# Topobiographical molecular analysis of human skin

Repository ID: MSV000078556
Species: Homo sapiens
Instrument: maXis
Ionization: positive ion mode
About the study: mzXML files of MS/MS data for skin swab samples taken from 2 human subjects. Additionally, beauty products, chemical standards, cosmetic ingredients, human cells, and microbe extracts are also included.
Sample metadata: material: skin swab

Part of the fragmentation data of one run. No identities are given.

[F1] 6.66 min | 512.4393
Vs [>50%]: 177.1136 495.3875
S [15-50%]: 133.0850 222.1366 243.1450 283.1848 327.2029 328.2028 406.2477 414.7725 421.3443 496.3878 505.8703 510.4274
M [4-15%]: 155.1045 183.2132 223.1491 225.1485 309.1850 343.6942 497.3999 506.3622

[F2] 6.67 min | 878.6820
Vs [>50%]: 861.6135 862.6335
S [15-50%]: 89.0620 117.0920 131.0759 133.0853 149.0944 177.1142 201.1102 227.2327 255.0703 297.0461 315.2907 363.2306 393.2035 441.2379 570.9250 781.5213 795.4758 795.5433 863.6261 875.5189

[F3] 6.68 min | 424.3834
Vs [>50%]: 133.0862 239.1481 407.3356
S [15-50%]: 177.1106 257.2492 408.3391
M [4-15%]: 97.0641 134.0863 169.1967 196.1251 213.2219 220.0790 221.1396 240.1538 241.1502 270.0821 274.7254 287.1818 301.2747 319.2811 409.3392 422.3293

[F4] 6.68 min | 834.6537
Vs [>50%]: 737.5017 817.5900 818.5865
S [15-50%]: 133.0860 177.1100 271.2639 315.2896 353.2126 441.2655 719.4985 738.5073 739.4882 819.5870
M [4-15%]: 149.0969 199.1295 221.1338 235.0340 261.2227 689.3324 705.1185 751.4003 818.4853

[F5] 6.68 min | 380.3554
Vs [>50%]: 195.1217 363.3114
S [15-50%]: 133.0860 364.3145
M [4-15%]: 128.1515 151.0993 169.1951 177.1114 196.1272 257.2467 301.2747 365.3201 378.3348
W [<4%]: 107.0704 111.1155 126.1361 135.0851 155.0991 159.0235 267.1527 317.2144 378.2210

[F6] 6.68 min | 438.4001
Vs [>50%]: 239.1497 421.3527
S [15-50%]: 133.0862 422.3552
M [4-15%]: 151.0999 177.1125 221.1354 240.1534 271.2570 315.2930 406.7576 423.3582
W [<4%]: 104.0369 141.1634 143.1067 182.8887 183.2106 189.0459 195.1215 227.2341 353.2188 407.2582

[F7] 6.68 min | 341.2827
Vs [>50%]: 105.0329 163.0750
S [15-50%]: 164.0817
M [4-15%]: 105.0757 106.0389 160.1185 164.0189 167.1015 189.1033 201.1695 240.2360 257.3235 265.2517 273.1623 277.0833 301.1482 303.1112 305.1881 329.6968 339.1112 339.7507

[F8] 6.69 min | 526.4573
Vs [>50%]: 509.4052
S [15-50%]: 133.0861 177.1114 327.2019 510.4065
M [4-15%]: 183.2100 221.1392 271.2617 315.2884 328.2039 511.4097
W [<4%]: 117.0898 141.1647 178.1173 195.1239 227.2363 239.1478 243.1535 283.1717 309.1930 421.3533 465.3802

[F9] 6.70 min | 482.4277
Vs [>50%]: 465.3787
S [15-50%]: 133.0851 283.1756 466.3809
M [4-15%]: 177.1122 183.2109 239.1473 284.1782 467.3851
W [<4%]: 117.0898 141.1164 195.1212 199.1228 221.1376 227.2349 265.1659 271.2599 285.1799

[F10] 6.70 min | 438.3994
Vs [>50%]: 239.1492 421.3528
S [15-50%]: 133.0849 422.3526
M [4-15%]: 134.0894 151.0950 177.1113 183.2113 195.1230 221.1386 240.1536 423.3602
W [<4%]: 111.1180 113.1308 145.0989 178.1181 227.2327 248.1732 271.2635 283.1662 309.1536 315.2916

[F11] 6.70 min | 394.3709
Vs [>50%]: 195.1226 377.3268
S [15-50%]: 196.1252 378.3273
M [4-15%]: 133.0866 177.1132 183.2145 197.1220 220.0347 230.1552 315.2876 379.3333
W [<4%]: 111.1180 129.0715 135.1243 139.1522 145.1000 151.0941 152.1494 159.0762 184.2221 219.1332

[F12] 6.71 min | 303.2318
Vs [>50%]: 145.0866
M [4-15%]: 146.0897 173.0805 201.1482
W [<4%]: 89.0218 117.0179 147.0986 159.1363 219.1614

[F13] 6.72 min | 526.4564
Vs [>50%]: 509.4036
S [15-50%]: 133.0853 327.2013 510.4060
M [4-15%]: 177.1118 183.2142 221.1359 271.2649 309.1891 315.2901 328.2051 511.4080
W [<4%]: 127.1488 155.0991 222.1454 265.1650 283.1754 316.2906 377.3291 421.3503 465.3784 494.3189

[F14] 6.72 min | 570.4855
Vs [>50%]: 553.4307
S [15-50%]: 371.2270 554.4354
M [4-15%]: 133.0855 177.1114 221.1387 271.2659 283.1761 315.2866 372.2317 555.4362
W [<4%]: 117.0917 159.1118 183.2130 265.1637 309.1927 327.2001 373.2345 447.3762 509.4037

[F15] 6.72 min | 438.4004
Vs [>50%]: 239.1493 421.3520
S [15-50%]: 133.0861 422.3543
M [4-15%]: 151.0946 177.1104 221.1364 240.1534 377.3231
W [<4%]: 124.0768 134.0896 183.2102 199.1273 271.2563 315.2867 316.2943

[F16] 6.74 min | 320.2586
Vs [>50%]: 145.0857 201.1478
M [4-15%]: 146.0892 202.1498 219.1572 318.2050 318.7076
W [<4%]: 117.0136 155.0669 173.0803 229.1439 238.0981 247.1519 303.2155

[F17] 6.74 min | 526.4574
Vs [>50%]: 327.2021 509.4051
S [15-50%]: 133.0859 315.2898 510.4086
M [4-15%]: 177.1116 183.2100 221.1372 239.1491 265.1654 271.2633 283.1731 328.2055 511.4099
W [<4%]: 113.1321 134.0891 222.1391 309.1891 316.2924 329.2115 377.3197 465.3805

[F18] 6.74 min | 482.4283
Vs [>50%]: 283.1753 465.3783
S [15-50%]: 133.0856 466.3814
M [4-15%]: 177.1118 183.2101 221.1385 265.1671 284.1785 467.3809
W [<4%]: 178.1173 184.2153 195.1223 239.1519 271.2651 285.1819 306.1509 315.2889 316.2914 377.3339 384.2276

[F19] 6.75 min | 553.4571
Vs [>50%]: 133.0862 177.1120 371.2273
S [15-50%]: 183.2088 221.1380 265.1649 271.2610 315.2857 327.2010 372.2286
M [4-15%]: 113.1348 117.0903 131.0697 141.1623 161.1175 205.1429 227.2375 239.1528 272.2654 283.1730 328.2094 509.4041

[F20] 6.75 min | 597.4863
Vs [>50%]: 133.0848 177.1125 415.2528
S [15-50%]: 117.0911 183.2119 221.1378 227.2336 265.1620 271.2611 272.2716 315.2947 316.2911 371.2262 410.3059 416.2532 553.4321 595.3781
M [4-15%]: 161.1201 178.1167 309.1914 405.7396 417.2611

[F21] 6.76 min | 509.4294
Vs [>50%]: 133.0856 327.2026
S [15-50%]: 177.1116 221.1400 283.1766 315.2876 328.2052
M [4-15%]: 113.1339 127.1480 134.0877 151.0957 183.2112 195.1207 227.2403 239.1523 265.1676 271.2642 274.1818 316.2891 329.2032 342.7034 465.3725

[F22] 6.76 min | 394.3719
Vs [>50%]: 195.1231 377.3254
S [15-50%]: 133.0855 378.3297
M [4-15%]: 177.1121 183.2093 196.1270 197.1263
W [<4%]: 95.0860 113.1322 127.1506 155.1015 240.1395 379.3355

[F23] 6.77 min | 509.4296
Vs [>50%]: 327.2007
S [15-50%]: 133.0853 177.1108 221.1369 283.1784 315.2867 328.2076
M [4-15%]: 113.1320 131.0702 161.1187 178.1162 183.2104 184.2147 227.2376 239.1490 265.1662 266.1655 271.2680 309.1918 329.2044 427.2386 465.3879

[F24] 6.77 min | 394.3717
Vs [>50%]: 195.1230 377.3262
S [15-50%]: 133.0868 378.3287
M [4-15%]: 177.1128 183.2106 196.1260
W [<4%]: 107.0699 151.0975 152.0953 197.1302 271.2578

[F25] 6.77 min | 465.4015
Vs [>50%]: 133.0857 283.1750
S [15-50%]: 177.1114 239.1469 284.1771
M [4-15%]: 109.1020 113.1329 124.0789 127.1485 178.1140 183.2122 195.1204 265.1673 271.2621 272.2624 285.1780 308.1508 311.1616 315.2854 344.7859 377.3243 463.2963

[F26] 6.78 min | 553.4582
Vs [>50%]: 133.0856 371.2282
S [15-50%]: 177.1125 221.1394 227.2324 283.1782 315.2869 372.2315
M [4-15%]: 117.0923 131.0713 134.0913 183.2091 239.1501 271.2601 272.2755 284.1840 309.1913 316.2930 327.1975 373.2285 465.3797 551.3662

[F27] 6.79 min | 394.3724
Vs [>50%]: 195.1228
S [15-50%]: 377.3264
M [4-15%]: 133.0859 177.1113 196.1255 378.3286
W [<4%]: 151.0963 379.3311

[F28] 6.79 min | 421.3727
Vs [>50%]: 239.1490
S [15-50%]: 133.0857 177.1108
M [4-15%]: 134.0898 151.0991 183.2117 195.1215 207.0547 221.1346 240.1509 271.2638 315.2885
W [<4%]: 107.0639 113.1315 125.1309 196.1254 215.1252 241.1506 252.1604 283.0489 377.3267 378.3560

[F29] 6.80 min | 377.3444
Vs [>50%]: 195.1230
S [15-50%]: 133.0858
M [4-15%]: 99.1178 127.1469 151.0971 177.1124 194.8411 196.1259 197.1235 211.1516 271.2675 375.2977
W [<4%]: 113.1309 117.0932 134.0885 139.0489 154.8094 157.1011 208.1404 223.1688 230.1580 231.1515

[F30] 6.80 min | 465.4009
Vs [>50%]: 133.0847 283.1750
S [15-50%]: 177.1113
M [4-15%]: 109.1061 134.0879 183.2121 195.1228 221.1380 227.2371 239.1471 271.2655 284.1785 284.8748 315.2809 445.2896 447.3773
W [<4%]: 181.1584 211.1429 213.0743 231.2059 256.1668 377.3203

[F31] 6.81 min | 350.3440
Vs [>50%]: 151.0967
S [15-50%]: 333.3008
M [4-15%]: 133.0863 152.1006 183.2121 334.3033
W [<4%]: 107.0716 115.0831 125.1332 127.1516 195.0411 228.2438 271.2639 335.3065

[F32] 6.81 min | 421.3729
Vs [>50%]: 239.1494
S [15-50%]: 133.0861 177.1124
M [4-15%]: 113.1302 139.0045 151.0943 183.2095 195.1208 221.1398 240.1539 259.1542 271.2645 273.0998 419.2750
W [<4%]: 127.1477 134.0840 185.0826 194.0345 227.2417 252.1668 261.1514 311.2594

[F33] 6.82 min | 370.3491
Vs [>50%]: 106.0864
S [15-50%]: 107.0887 309.2773 352.3188
M [4-15%]: 114.0305 121.1028 149.0619 170.1194 187.0583 189.1087 197.0092 206.1261 213.0396 226.1849 234.9395 265.2549 291.2188 306.2136 310.2712 316.2307 325.1637 368.3222

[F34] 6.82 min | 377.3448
Vs [>50%]: 195.1234
S [15-50%]: 133.0856
M [4-15%]: 127.1509 151.0954 177.1120 183.2099 196.1245
W [<4%]: 107.0705 193.9265 336.1140

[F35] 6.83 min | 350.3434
Vs [>50%]: 151.0966
S [15-50%]: 133.0864 333.2997
M [4-15%]: 152.0997 334.3048
W [<4%]: 107.0708 115.0848 183.2086 271.1844 271.2681 302.6717 323.1949 342.7071 348.7031

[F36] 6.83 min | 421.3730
Vs [>50%]: 133.0869 239.1484
S [15-50%]: 177.1108 240.1551
M [4-15%]: 97.0719 99.0446 113.1321 117.0911 123.1153 151.0984 183.2109 195.1242 201.1638 222.1425 228.2348 242.1680 259.2406 312.1497 400.3233 403.2765 411.2368 419.3253

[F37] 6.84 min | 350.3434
Vs [>50%]: 151.0972
S [15-50%]: 333.2998
M [4-15%]: 133.0865 152.0998 183.2123 334.3051
W [<4%]: 127.1467 141.1642 149.1357 153.1044

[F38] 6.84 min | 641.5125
Vs [>50%]: 133.0859 177.1120 221.1370 459.2795
S [15-50%]: 134.0932 145.1012 181.1933 183.2134 227.2326 265.1622 271.2640 283.1726 315.2867 316.2930 325.1935 326.1935 337.1043 371.2284 415.2584 427.3676 460.2833 466.3853

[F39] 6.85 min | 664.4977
Vs [>50%]: 119.0864 225.1276 325.1972 365.1387 366.1422 660.5171
S [15-50%]: 133.0890 135.0919 155.1065 161.0968 178.1233 184.0709 188.0903 199.1385 213.1150 333.3058 347.1825 375.2070 516.2886 659.4290 660.4174 661.5207

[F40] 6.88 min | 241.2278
Vs [>50%]: 205.1941
S [15-50%]: 95.0854 111.0814 111.1168 121.1000 123.1136 135.1165 139.1107 143.1045 149.1318 153.1274 163.1465 167.1456 171.1375 223.2052
M [4-15%]: 109.1002 125.0952 125.1324 150.1342 163.0744 179.1757 206.2012

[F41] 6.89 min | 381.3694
Vs [>50%]: 117.0726 131.0848 133.0998 145.1024 147.1188
S [15-50%]: 105.0690 129.0697 130.0785 134.1001 157.0975 163.1462 201.1582 221.2278 233.2258 257.2278 261.2602 273.2575 294.1294 297.2612 300.1656 359.2214 362.3029

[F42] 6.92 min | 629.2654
Vs [>50%]: 261.1138 338.1180 507.1944
S [15-50%]: 106.0378 125.0976 149.0312 161.0961 177.1084 183.0742 185.1271 211.1199 229.1578 297.1796 321.2319 326.2078 337.0951 391.3046 409.1267 409.3559 429.1806 538.9805 550.3626

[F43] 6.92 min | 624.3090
Vs [>50%]: 105.0335 163.0758
S [15-50%]: 164.0773 221.1170 337.1049 369.1369 427.1812 427.3556 435.3205 621.4504
M [4-15%]: 106.0365 108.0909 187.1480 192.0758 249.2610 311.2564 338.1032 445.3673 446.3677 523.4465 620.4442 622.8038

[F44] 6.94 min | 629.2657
Vs [>50%]: 163.0759 261.1059
S [15-50%]: 99.0505 102.0690 106.0378 155.1065 166.0852 173.1304 234.1660 255.2307 297.1865 300.2586 313.2676 318.2172 337.1054 338.1080 341.6956 382.3553 409.1468 410.3461 427.3498 445.3780

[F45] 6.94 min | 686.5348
Vs [>50%]: 255.2324
S [15-50%]: 256.2365 669.4778
M [4-15%]: 107.0840 124.0790 133.0843 135.1081 175.0901 177.1120 177.1614 183.2096 227.1247 237.0714 258.1053 277.0766 309.1884 359.1986 365.1379 382.1090 451.2631 503.2885 670.4814

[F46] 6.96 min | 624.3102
Vs [>50%]: 163.0759
S [15-50%]: 105.0335 221.1178 255.2308 337.1063
M [4-15%]: 164.0778 200.1556 311.2545 338.1030 369.1328 419.3279 427.1694 427.3604 428.1858 429.3621 445.3629 621.3891 621.4438
W [<4%]: 195.1411 229.1428 256.2358 373.2455

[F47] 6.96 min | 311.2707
Vs [>50%]: 109.1020 121.1006 125.0988 139.1475 149.0619 161.1037 191.1759 230.2427 249.1858 268.3010 289.0885 293.1423 293.2397 296.2946 309.2010
S [15-50%]: 135.1151 209.1909 214.1874 262.9319 263.2318 289.1764 309.1326

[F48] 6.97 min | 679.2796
Vs [>50%]: 337.1046 365.1349
S [15-50%]: 338.1089 366.1383
M [4-15%]: 113.1029 126.1003 145.0989 161.0911 175.0165 217.2008 227.1294 233.1672 245.2439 339.1145 367.1410 377.2703 449.1793 455.3015 542.2398 645.4522 664.4524 677.4733

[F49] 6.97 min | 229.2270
Vs [>50%]: 103.0767 117.0897 131.1059 135.1168 149.0575
S [15-50%]: 96.0910 99.0862 105.1247 107.0826 132.1137 136.1246 139.0504 139.1125 145.1213 158.9508 163.9442 164.1360 173.1525 181.9528 191.1725 209.1864 227.0949

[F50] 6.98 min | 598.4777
Vs [>50%]: 255.2317
S [15-50%]: 256.2357 581.4213
M [4-15%]: 123.1153 168.1105 173.1383 177.1137 233.1177 265.1644 309.1890 327.1783 340.2346 363.2421 365.1507 371.2241 373.1996 373.8912 415.2473 447.2768 453.3353 582.4282 595.3360

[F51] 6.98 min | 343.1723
Vs [>50%]: 163.0766
S [15-50%]: 105.0335 164.0779
M [4-15%]: 137.8699 153.1320 216.1853 275.0913 285.1302 293.2827 303.6722 318.1500
W [<4%]: 132.8414 163.0477 165.0724 217.0368 266.2663 282.2803 298.2673 301.1484 302.1454 338.2279 341.2990

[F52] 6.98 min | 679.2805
Vs [>50%]: 337.1021 365.1365
S [15-50%]: 338.1088 366.1413 401.2232
M [4-15%]: 117.0900 133.0875 199.1274 213.1093 222.0300 283.1897 297.1970 311.3013 374.2604 388.7095 417.2583 437.2462 566.5394 640.3066 675.9737 677.4225 677.4690

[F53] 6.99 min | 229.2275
Vs [>50%]: 103.0751 117.0888 131.1062 159.1359
S [15-50%]: 95.0851 97.0621 101.0601 107.0849 109.1008 111.1158 139.1131 145.1213 149.0597 150.1349 153.1285 163.9440 167.1439 173.1532 186.9583 187.1700 191.1821 209.1874

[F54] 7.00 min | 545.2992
Vs [>50%]: 142.9392 441.3175 491.3682 543.3115
S [15-50%]: 95.0492 116.0821 135.1151 227.1283 229.0766 229.1458 237.2214 243.1095 273.1885 281.2690 289.1696 297.0940 303.1848 387.2513 456.9448 498.9891 507.4184 543.3528

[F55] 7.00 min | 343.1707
Vs [>50%]: 163.0749
S [15-50%]: 105.0337
M [4-15%]: 113.9902 123.1197 160.0807 164.0790 185.0223 186.1240 191.1731 201.1497 205.1311 211.1950 217.1481 274.0666 297.1831 299.2810 303.1561 305.1568 307.2626
W [<4%]: 111.0817 113.9626 143.0013

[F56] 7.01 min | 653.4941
Vs [>50%]: 337.1054
S [15-50%]: 338.1096
M [4-15%]: 102.0670 133.0872 183.0635 339.1130 365.1338 366.1389 467.3006 548.4753 606.3711 644.9434 645.4479 651.4288
W [<4%]: 159.1237 167.0963 246.1382 261.1134 275.2132 295.1951 347.2603 358.2272

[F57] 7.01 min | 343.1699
Vs [>50%]: 163.0758
S [15-50%]: 105.0336
M [4-15%]: 91.0544 95.0860 123.1175 125.1287 145.0629 162.9511 163.0450 164.0766 165.0874 189.0048 227.1457 258.9781 263.1543 273.2673 287.2726 299.1675 318.1782 323.3271 325.2784 341.2567

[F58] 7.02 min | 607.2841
Vs [>50%]: 105.0332 163.0757
S [15-50%]: 445.3682
M [4-15%]: 104.8516 125.0576 128.0749 142.9966 149.0604 164.0795 221.1202 222.1186 229.1925 269.0668 271.1679 315.1426 352.1719 421.3537 429.3661 486.2713 519.9000 527.4343 605.4020

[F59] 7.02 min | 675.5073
Vs [>50%]: 337.1053 365.1364
M [4-15%]: 91.0573 149.0604 163.0769 177.1094 184.0746 186.1104 200.0908 206.0347 206.1260 229.1247 333.2477 338.1160 360.1737 366.1401 505.3245 623.4341 639.4261 672.4752 673.4196 673.4667

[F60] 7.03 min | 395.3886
Vs [>50%]: 195.1226 377.3278
S [15-50%]: 133.0863 378.3300
M [4-15%]: 117.0686 145.0995 146.1028 147.1164 159.1159 173.1320 177.1127 196.1256 197.1308 241.1980 255.2109 271.2654 272.2642 393.3499
W [<4%]: 105.0701 123.1179 151.0962 183.2122

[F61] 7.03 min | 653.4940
Vs [>50%]: 337.1039
S [15-50%]: 338.1116 365.1361
M [4-15%]: 102.0670 111.0741 177.1117 207.0462 243.1497 289.1797 343.1451 354.2007 357.1930 366.1405 367.1515 395.3642 493.3600 538.2975 608.3456 644.9547 646.3525 651.3257 651.4435

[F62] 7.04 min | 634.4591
Vs [>50%]: 631.4492 631.9480
S [15-50%]: 337.1076 631.2510 632.4542
M [4-15%]: 102.0670 117.0889 133.0854 199.1217 215.1428 262.1116 274.1784 338.1064 340.2600 351.2694 372.3010 377.2122 524.8074 593.6649 622.9398 623.9255 632.2388

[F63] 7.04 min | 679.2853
Vs [>50%]: 337.1045 365.1353
S [15-50%]: 366.1380
M [4-15%]: 98.9765 109.0646 113.9859 141.1174 159.0810 177.1111 183.0311 195.0993 225.1663 245.0507 269.1124 287.9739 301.1032 339.2578 367.1406 367.2468 395.3665 663.4395 675.9842
